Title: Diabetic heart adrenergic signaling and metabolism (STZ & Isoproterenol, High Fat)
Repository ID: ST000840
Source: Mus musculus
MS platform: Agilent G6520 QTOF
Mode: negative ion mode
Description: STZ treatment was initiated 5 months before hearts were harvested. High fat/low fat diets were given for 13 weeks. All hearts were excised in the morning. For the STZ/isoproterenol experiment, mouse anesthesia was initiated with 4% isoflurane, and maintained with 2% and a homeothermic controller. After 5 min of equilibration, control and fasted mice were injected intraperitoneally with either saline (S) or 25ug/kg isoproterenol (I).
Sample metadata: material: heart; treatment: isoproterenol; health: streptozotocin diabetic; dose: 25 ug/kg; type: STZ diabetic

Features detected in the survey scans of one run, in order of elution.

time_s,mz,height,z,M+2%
180,168.982,1.3e3,-,-
180,407.148,1.0e3,-,-
180,359.104,8.0e2,-,-
181,381.223,2.9e3,-,-
181,979.546,2.4e3,-,-
181,503.273,2.2e3,-,-
181,520.239,2.1e3,-,-
181,367.212,2.1e3,1,-
181,915.552,1.6e3,1,-
181,983.546,1.5e3,-,-
181,469.268,1.1e3,-,-
181,223.090,9.9e2,-,-
182,937.541,1.7e3,1,-
182,941.566,1.3e3,1,-
182,455.261,1.2e3,-,-
182,889.530,1.1e3,1,-
182,913.536,1.1e3,-,-
183,534.220,3.5e3,1,-
183,522.244,3.2e3,-,-
183,494.227,3.0e3,-,-
183,959.576,2.6e3,1,-
183,406.143,2.5e3,-,-
183,323.177,2.5e3,-,-
183,458.249,2.1e3,-,-
183,939.549,2.0e3,1,-
183,955.548,1.7e3,-,-
183,411.229,1.3e3,-,-
183,434.250,1.3e3,-,-
183,506.305,1.3e3,-,-
183,839.465,1.2e3,1,-
183,965.565,9.1e2,-,-
183,444.122,8.8e2,-,-
183,552.202,8.5e2,-,-
184,536.229,4.2e3,1,-
184,917.569,2.3e3,1,-
184,957.564,2.3e3,-,-
184,981.558,2.1e3,1,-
184,943.583,1.9e3,1,-
184,496.224,1.3e3,-,-
184,499.261,1.1e3,-,-
184,523.257,1.0e3,-,-
184,929.542,9.2e2,-,-
185,510.217,4.0e3,-,-
185,474.245,3.4e3,-,-
185,962.592,1.8e3,-,-
185,441.234,1.4e3,-,-
185,931.555,1.3e3,1,-
185,377.225,1.0e3,-,-
185,485.264,8.8e2,-,-
186,353.191,4.7e3,1,-
186,933.564,2.3e3,1,-
186,397.211,2.1e3,1,-
186,512.217,1.6e3,1,-
186,271.093,1.5e3,-,-
186,442.124,1.5e3,-,-
186,936.545,1.2e3,-,-
186,490.310,9.6e2,-,-
186,495.229,8.7e2,-,-
187,135.042,2.0e3,-,-
187,285.092,1.8e3,-,-
187,272.157,1.7e3,-,-
187,945.598,1.6e3,1,-
187,318.970,1.5e3,-,-
187,60.990,1.5e3,-,-
187,486.276,1.3e3,-,-
187,361.186,8.6e2,-,-
188,562.291,1.0e3,-,-
188,157.115,8.0e2,-,-
189,841.477,2.6e3,1,-
189,289.128,2.1e3,-,-
189,494.303,1.9e3,-,-
189,862.509,1.5e3,-,-
189,511.222,1.1e3,-,-
189,248.962,1.1e3,-,-
189,815.469,1.0e3,-,-
190,349.191,3.4e3,1,-
190,407.143,1.2e3,-,-
190,596.203,1.1e3,-,-
190,636.189,9.1e2,-,-
191,213.115,3.3e3,1,-
191,168.058,2.9e3,-,-
191,263.106,2.5e3,-,-
191,868.496,1.5e3,1,-
191,271.088,1.3e3,-,-
191,604.286,9.4e2,-,-
191,598.201,8.3e2,-,-
192,422.215,1.6e3,-,-
192,588.410,1.4e3,-,-
192,578.318,9.7e2,-,-
193,269.042,1.9e3,-,-
194,268.971,3.0e3,-,-
194,176.037,1.2e3,-,-
194,1186.113,1.0e3,-,-
194,289.047,9.8e2,-,-
194,786.480,8.8e2,1,-
194,508.323,8.4e2,-,-
195,337.083,1.6e3,-,-
197,465.112,1.3e3,-,-
197,246.141,9.4e2,-,-
197,371.109,8.6e2,-,-
198,446.325,2.3e3,-,-
198,602.286,1.7e3,-,-
198,383.128,1.3e3,-,-
198,256.048,8.3e2,-,-
199,445.351,3.0e3,-,-
199,843.490,1.5e3,-,-
199,251.120,1.4e3,-,-
199,418.282,1.4e3,-,-
199,849.478,1.4e3,-,-
199,556.287,1.0e3,-,-
200,602.424,3.8e3,1,-
200,303.202,9.7e2,-,-
201,369.107,3.1e3,1,-
201,271.091,1.5e3,-,-
201,558.309,1.0e3,-,-
201,461.336,9.0e2,-,-
201,125.021,8.4e2,-,-
202,850.483,1.3e3,-,-
202,184.009,1.3e3,-,-
202,812.491,1.2e3,-,-
202,658.553,1.2e3,-,-
202,103.034,9.7e2,-,-
202,764.494,9.7e2,1,-
202,869.507,9.4e2,-,-
202,872.525,8.7e2,-,-
203,434.222,2.4e3,1,-
203,151.053,2.2e3,-,-
203,590.423,1.6e3,1,-
203,237.107,1.6e3,-,-
203,844.498,1.1e3,1,-
203,569.385,9.2e2,-,-
204,492.328,1.8e3,-,-
204,335.046,9.3e2,-,-
205,838.518,3.5e3,-,-
205,762.490,1.4e3,1,-
205,937.975,9.5e2,1,-
205,637.187,8.9e2,-,-
205,773.491,8.1e2,-,-
206,794.490,4.3e3,-,-
206,767.490,2.5e3,-,-
206,399.240,1.7e3,1,-
206,912.532,1.6e3,1,-
206,474.345,1.1e3,-,-
206,323.151,1.0e3,-,-
206,863.521,1.0e3,-,-
207,410.218,1.1e3,-,-
208,260.061,2.8e3,-,-
208,523.264,1.3e3,-,-
208,219.034,9.2e2,-,-
208,208.061,9.1e2,-,-
209,223.090,3.3e3,-,-
209,410.133,2.3e3,-,-
209,275.156,1.9e3,-,-
209,283.017,1.7e3,-,-
209,176.036,1.1e3,-,-
209,640.521,8.7e2,-,-
209,670.564,8.2e2,-,-
210,616.441,2.5e3,1,-
210,323.157,1.4e3,1,-
210,318.995,1.1e3,-,-
210,443.252,9.8e2,-,-
210,205.043,8.5e2,-,-
211,242.067,2.6e3,-,-
211,839.522,1.7e3,-,-
211,620.574,1.2e3,-,-
212,957.529,9.7e2,-,-
213,381.268,1.8e3,-,-
213,768.503,9.9e2,-,-
213,744.471,8.3e2,-,-
214,85.025,3.5e3,-,-
214,795.499,3.1e3,1,-
214,351.238,1.6e3,-,-
214,375.309,9.0e2,-,-
214,776.494,8.9e2,-,-
214,337.076,8.4e2,-,-
214,315.123,8.3e2,-,-
214,604.282,8.2e2,-,-
215,821.510,1.4e3,-,-
215,283.020,1.4e3,-,-
215,309.142,1.2e3,-,-
215,600.214,1.1e3,-,-
215,341.146,1.1e3,-,-
215,110.029,9.9e2,-,-
215,369.282,8.3e2,-,-
216,383.281,3.8e3,1,-
216,385.295,1.9e3,-,-
216,384.208,1.0e3,-,-
217,862.526,1.8e3,1,-
217,393.245,8.2e2,-,-
218,114.025,3.4e3,-,-
218,224.084,1.1e3,-,-
218,479.159,1.1e3,-,-
218,991.924,8.0e2,-,-
219,243.053,2.2e3,-,-
219,212.080,2.1e3,-,-
219,796.506,1.8e3,-,-
219,925.477,1.2e3,-,-
220,618.455,3.2e3,-,-
220,801.481,2.7e3,1,-
220,285.087,1.8e3,-,-
220,125.019,9.8e2,-,-
220,735.382,8.7e2,-,-
220,535.309,8.5e2,-,-
221,345.263,1.1e3,-,-
221,443.122,1.1e3,-,-
221,210.080,1.0e3,-,-
221,286.249,9.3e2,-,-
221,902.548,9.1e2,-,-
221,757.453,8.2e2,-,-
222,409.221,3.7e3,-,-
222,775.489,2.2e3,-,-
222,875.534,2.1e3,-,-
222,733.372,1.8e3,-,-
222,161.125,1.2e3,-,-
222,744.451,9.9e2,-,-
223,959.616,3.9e3,-,-
223,860.517,3.2e3,1,-
223,986.568,1.5e3,1,-
223,337.080,1.3e3,-,-
223,829.522,1.1e3,-,-
223,107.080,1.1e3,-,-
223,499.346,8.6e2,-,-
224,817.488,3.4e3,-,-
224,922.462,2.5e3,-,-
224,901.550,2.4e3,-,-
224,349.203,1.8e3,-,-
224,193.114,1.8e3,-,-
224,219.129,1.6e3,-,-
224,170.071,1.6e3,-,-
224,230.189,9.8e2,-,-
224,658.557,9.4e2,-,-
224,818.602,9.1e2,-,-
225,191.171,4.5e3,-,-
225,421.217,3.7e3,-,-
225,341.230,2.6e3,-,-
225,411.211,1.7e3,-,-
225,161.123,1.0e3,-,-
226,229.185,3.4e3,-,-
226,868.512,3.3e3,-,-
226,511.306,2.9e3,1,-
226,619.459,1.4e3,-,-
226,121.096,1.3e3,-,-
226,401.156,1.1e3,-,-
226,153.085,1.1e3,-,-
226,397.217,8.5e2,-,-
227,510.296,4.5e3,-,-
227,367.208,3.8e3,-,-
227,175.140,2.8e3,-,-
227,135.111,2.7e3,-,-
227,677.433,2.5e3,1,-
227,960.619,2.5e3,-,-
227,249.172,1.8e3,-,-
227,679.448,1.7e3,1,-
227,443.131,1.1e3,-,-
227,359.108,1.0e3,-,-
227,207.124,8.3e2,-,-
227,177.082,8.2e2,-,-
228,900.546,4.1e3,-,-
228,828.516,2.0e3,-,-
228,923.466,1.7e3,-,-
228,395.208,1.7e3,-,-
228,361.293,1.6e3,-,-
228,211.071,1.3e3,-,-
228,147.110,1.3e3,-,-
228,149.125,1.3e3,-,-
228,349.266,1.2e3,-,-
228,410.223,1.2e3,-,-
228,858.506,9.2e2,-,-
229,334.267,3.5e3,-,-
229,874.530,3.3e3,-,-
229,313.212,1.4e3,-,-
229,401.152,1.3e3,-,-
229,368.218,1.3e3,-,-
229,389.201,1.0e3,-,-
229,221.143,1.0e3,-,-
229,339.310,9.8e2,-,-
230,387.187,3.7e3,-,-
230,366.202,3.5e3,-,-
230,588.448,2.5e3,1,-
230,411.217,1.6e3,-,-
230,822.538,1.3e3,-,-
230,271.097,1.3e3,-,-
230,195.061,1.1e3,-,-
230,163.140,1.0e3,-,-
230,167.098,8.7e2,-,-
231,629.434,1.7e3,-,-
231,231.201,1.5e3,-,-
231,103.033,8.4e2,-,-
232,539.264,1.9e3,-,-
232,818.498,1.6e3,-,-
232,653.431,1.1e3,-,-
232,219.029,1.1e3,-,-
232,146.074,1.0e3,-,-
232,802.493,1.0e3,-,-
232,961.626,9.9e2,-,-
233,336.285,2.9e3,-,-
233,95.009,2.3e3,-,-
233,924.463,2.1e3,1,37
233,631.449,1.9e3,-,-
233,177.156,1.4e3,-,-
233,630.444,1.3e3,-,-
233,1159.955,1.1e3,-,-
234,188.037,1.7e3,-,-
235,321.248,2.0e3,-,-
235,318.236,1.8e3,-,-
235,362.218,1.3e3,-,-
235,324.286,1.2e3,-,-
236,633.467,1.2e3,-,-
236,606.434,8.4e2,-,-
237,259.232,3.8e3,1,-
237,959.940,1.0e3,-,-
237,434.304,9.1e2,-,-
238,485.293,4.2e3,1,-
238,316.222,3.6e3,-,-
239,323.281,3.8e3,-,-
239,291.220,1.9e3,-,-
240,143.029,3.6e3,-,-
240,946.606,2.3e3,-,-
240,605.434,1.9e3,-,-
240,685.376,1.3e3,-,-
241,482.271,1.6e3,-,-
241,1138.805,1.5e3,-,-
241,487.304,1.3e3,-,-
241,364.313,1.2e3,-,-
242,1130.745,1.6e3,1,-
243,341.200,3.8e3,-,-
243,821.511,2.3e3,-,-
243,107.029,1.7e3,-,-
244,71.010,2.6e3,-,-
244,118.070,1.4e3,-,-
245,321.231,2.8e3,-,-
246,746.483,2.8e3,-,-
246,218.024,2.3e3,-,-
246,318.995,1.7e3,-,-
247,585.465,4.3e3,1,-
247,379.232,3.2e3,-,-
247,345.233,1.7e3,-,-
247,318.209,1.6e3,-,-
248,180.051,4.3e3,-,-
248,373.223,2.1e3,-,-
248,632.467,1.7e3,-,-
248,263.226,1.6e3,-,-
249,101.019,2.4e3,-,-
250,1088.788,2.9e3,-,-
250,491.288,2.3e3,-,-
251,418.280,3.8e3,-,-
251,131.028,1.8e3,-,-
252,369.103,3.7e3,-,-
252,597.409,2.5e3,-,-
252,347.209,2.2e3,-,-
252,1092.769,1.8e3,-,-
252,762.506,1.7e3,-,-
253,1070.755,2.9e3,1,-
253,1066.819,2.5e3,1,-
253,579.418,2.0e3,-,-
253,788.510,1.8e3,-,-
254,841.509,4.6e3,-,-
254,261.212,4.1e3,-,-
254,1058.746,2.7e3,1,-
254,592.344,1.9e3,-,-
255,351.312,4.5e3,-,-
255,1106.746,3.9e3,1,-
255,743.459,3.4e3,-,-
255,804.508,2.5e3,-,-
255,797.508,2.1e3,-,-
255,333.197,2.0e3,-,-
255,1034.747,1.9e3,-,-
255,202.993,1.8e3,-,-
255,573.397,1.4e3,-,-
256,1082.747,2.4e3,1,-
256,1198.186,2.2e3,-,-
256,828.515,1.3e3,-,-
257,237.212,2.9e3,-,-
257,533.436,1.9e3,-,-
257,779.493,1.7e3,-,-
257,433.267,1.6e3,-,-
257,851.529,1.4e3,-,-
258,325.297,4.4e3,-,-
258,1036.763,2.8e3,1,-
258,826.495,1.9e3,-,-
258,394.279,1.8e3,-,-
258,657.556,1.4e3,-,-
258,1174.181,1.3e3,-,-
258,241.077,1.2e3,-,-
258,602.463,8.7e2,-,-
259,298.236,3.9e3,-,-
259,945.604,3.6e3,-,-
259,263.191,2.2e3,-,-
259,892.540,1.9e3,-,-
259,852.528,1.6e3,1,-
259,431.247,1.3e3,-,-
259,658.555,1.1e3,-,-
259,836.508,1.0e3,-,-
259,877.548,9.3e2,-,-
259,923.467,8.3e2,-,-
260,124.001,2.7e3,-,-
260,467.301,2.7e3,-,-
260,205.187,2.3e3,-,-
260,850.519,2.3e3,-,-
260,95.009,1.9e3,-,-
